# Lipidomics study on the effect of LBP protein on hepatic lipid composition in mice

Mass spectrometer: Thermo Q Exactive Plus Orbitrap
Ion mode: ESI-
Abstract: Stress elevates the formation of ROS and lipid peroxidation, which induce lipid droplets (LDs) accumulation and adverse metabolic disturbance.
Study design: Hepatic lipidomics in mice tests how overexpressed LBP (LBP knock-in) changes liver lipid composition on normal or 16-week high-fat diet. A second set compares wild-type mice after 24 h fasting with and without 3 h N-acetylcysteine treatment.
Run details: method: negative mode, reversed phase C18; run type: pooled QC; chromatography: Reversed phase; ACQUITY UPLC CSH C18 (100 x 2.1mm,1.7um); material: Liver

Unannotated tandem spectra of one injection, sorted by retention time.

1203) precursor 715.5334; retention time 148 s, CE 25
279.2327 999
280.2352 46
715.5334 141

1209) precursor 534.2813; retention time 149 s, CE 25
77.9256 29
196.0373 78
269.2486 999
301.2334 47
466.2941 931
477.9026 33

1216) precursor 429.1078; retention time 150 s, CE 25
75.9610 49
83.0488 29
91.0210 999
93.0001 99
99.0077 34
135.0304 56
168.0413 28
199.8903 26
385.0476 128
385.0985 31
413.0774 437
415.0550 156
429.1026 186

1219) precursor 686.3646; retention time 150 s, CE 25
93.0624 93
99.9247 557
115.9196 317
116.9273 148
141.1356 83
154.9421 81
301.2081 170
301.2413 94
335.7768 86
366.1280 122
384.1409 948
398.1154 97
399.1286 149
417.1364 310
686.3645 999

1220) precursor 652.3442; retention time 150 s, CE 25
99.9248 206
101.0234 153
116.9273 262
141.8504 111
144.8865 104
219.0235 105
255.2332 119
283.2651 165
351.1271 999
401.1420 551
566.1172 108

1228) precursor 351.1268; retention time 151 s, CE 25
88.0391 50
99.9247 266
103.8500 19
110.9414 25
115.9199 141
116.9276 370
307.1355 33
347.0981 27
351.1266 999

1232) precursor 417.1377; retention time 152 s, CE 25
97.0414 80
99.9248 316
115.9199 999
116.9276 281
151.0257 105
197.2258 93
255.9615 91
281.2480 132
301.2211 86
349.1266 175
376.6530 78
385.1472 82
399.1274 323
408.6950 94
417.1385 776

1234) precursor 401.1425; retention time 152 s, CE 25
99.9247 999
100.9326 117
115.9197 583
116.9275 524
127.9560 24
142.9436 18
171.9460 22
194.9739 15
212.9852 26
233.9981 29
235.0063 41
242.9956 18
252.0085 25
253.0172 84
266.0248 45
292.0406 30
293.0486 39
296.0527 15
306.0568 21
314.0618 21
332.0724 23
357.1520 21
379.1024 25
383.1324 111
393.0820 14
395.0959 14
397.1119 141
401.1427 826

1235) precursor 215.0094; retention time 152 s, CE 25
214.9609 6
214.9704 6
215.0092 999
215.0482 5
215.0584 8
215.1275 11

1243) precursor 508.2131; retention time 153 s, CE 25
99.9248 65
157.9673 22
168.0420 12
224.0685 28
242.0797 16
283.2640 999
420.1977 36

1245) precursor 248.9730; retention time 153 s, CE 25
112.9845 26
227.1988 7
248.9728 999

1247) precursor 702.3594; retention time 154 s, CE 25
99.9246 371
110.9258 48
112.9844 76
114.9035 31
115.9197 254
116.9276 165
179.1002 41
214.7737 34
253.0195 45
255.2308 39
265.7473 35
301.2242 102
383.1304 63
397.1096 113
401.1424 999
415.1214 68
499.3814 38
